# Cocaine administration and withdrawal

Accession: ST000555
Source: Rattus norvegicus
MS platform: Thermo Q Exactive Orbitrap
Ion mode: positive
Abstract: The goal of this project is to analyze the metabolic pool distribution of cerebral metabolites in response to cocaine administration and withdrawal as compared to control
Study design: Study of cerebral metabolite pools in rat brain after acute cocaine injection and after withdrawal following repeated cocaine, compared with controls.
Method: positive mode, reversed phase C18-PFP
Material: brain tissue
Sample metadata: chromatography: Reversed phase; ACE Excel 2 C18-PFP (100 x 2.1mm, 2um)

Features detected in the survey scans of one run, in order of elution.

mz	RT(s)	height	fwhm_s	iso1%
973.5	354	3.5e4	4	-
776.6	354	3.4e4	3	58
685.4	354	3.3e4	6	-
726.2	354	3.1e4	3	-
371.1	354	1.3e5	3	-
375.4	354	1.2e5	3	-
96.9	354	1.1e5	11	-
972.1	354	4.8e4	2	-
429.9	354	4.4e4	3	-
976.5	354	4.1e4	3	-
972.7	354	3.1e4	2	-
737.6	355	6.7e4	4	-
750.8	355	5.8e4	3	61
696.6	355	4.5e4	8	-
454.7	355	3.3e4	2	-
443.3	355	3.3e4	3	-
750.0	355	3.3e4	3	-
762.3	355	3.1e4	2	-
865.3	355	3.0e4	5	75
129.2	355	3.8e4	24	-
256.3	356	4.4e4	4	-
269.0	356	3.1e4	7	-
274.4	357	3.4e4	4	-
282.9	357	4.6e4	3	-
450.3	357	1.2e5	2	-
141.2	357	3.5e4	4	-
882.6	358	1.1e5	3	-
538.3	358	4.4e4	2	-
536.2	358	4.0e4	2	-
893.2	358	3.8e4	3	-
572.8	358	3.0e4	3	-
495.7	359	1.2e5	4	-
881.9	359	7.9e4	3	-
439.8	359	6.6e4	4	-
955.5	359	5.6e4	2	-
784.6	359	4.7e4	3	-
497.1	359	4.7e4	3	-
997.6	359	3.9e4	2	-
528.5	359	3.8e4	2	-
824.6	359	3.8e4	4	-
438.7	359	3.8e4	4	-
973.1	359	3.8e4	3	-
928.4	359	3.7e4	3	-
459.2	359	3.5e4	3	-
871.6	359	3.3e4	3	82
909.1	359	3.1e4	3	-
731.6	359	3.1e4	3	-
826.1	359	1.1e5	3	-
611.6	359	1.0e5	4	-
888.7	359	6.9e4	3	50
816.3	359	6.4e4	3	-
408.8	359	5.9e4	4	-
994.7	359	5.2e4	3	-
895.2	359	4.9e4	4	-
913.2	359	4.7e4	2	-
998.7	359	4.6e4	3	-
832.9	359	4.5e4	3	-
965.5	359	4.2e4	3	-
468.1	359	4.1e4	4	-
894.3	359	3.9e4	2	-
968.1	359	3.9e4	2	-
730.5	359	3.6e4	3	-
857.7	359	3.5e4	3	-
861.6	359	3.4e4	3	-
618.2	359	3.3e4	5	-
871.1	359	3.2e4	5	-
971.5	359	3.1e4	3	-
930.6	359	3.1e4	4	-
801.2	360	1.4e5	3	-
694.6	360	1.3e5	3	-
693.2	360	1.3e5	2	-
799.9	360	1.2e5	3	-
817.1	360	1.2e5	3	-
826.8	360	1.1e5	3	46
727.5	360	7.6e4	3	-
892.6	360	7.1e4	2	-
885.6	360	6.9e4	3	-
904.5	360	6.2e4	4	-
883.5	360	5.5e4	4	-
891.0	360	5.5e4	4	-
798.3	360	5.4e4	3	-
995.7	360	5.3e4	3	-
712.2	360	5.3e4	3	-
831.3	360	5.3e4	3	-
993.9	360	4.8e4	2	-
889.0	360	4.6e4	3	75
914.0	360	4.4e4	2	83
671.1	360	4.3e4	3	-
947.1	360	4.1e4	2	-
665.3	360	4.1e4	3	-
634.8	360	3.9e4	2	-
790.8	360	3.9e4	3	-
838.3	360	3.9e4	3	-
906.0	360	3.8e4	3	83
912.2	360	3.8e4	2	-
705.3	360	3.8e4	5	53
724.0	360	3.6e4	3	70
421.8	360	3.6e4	2	-
953.3	360	3.6e4	3	-
983.8	360	3.4e4	2	-
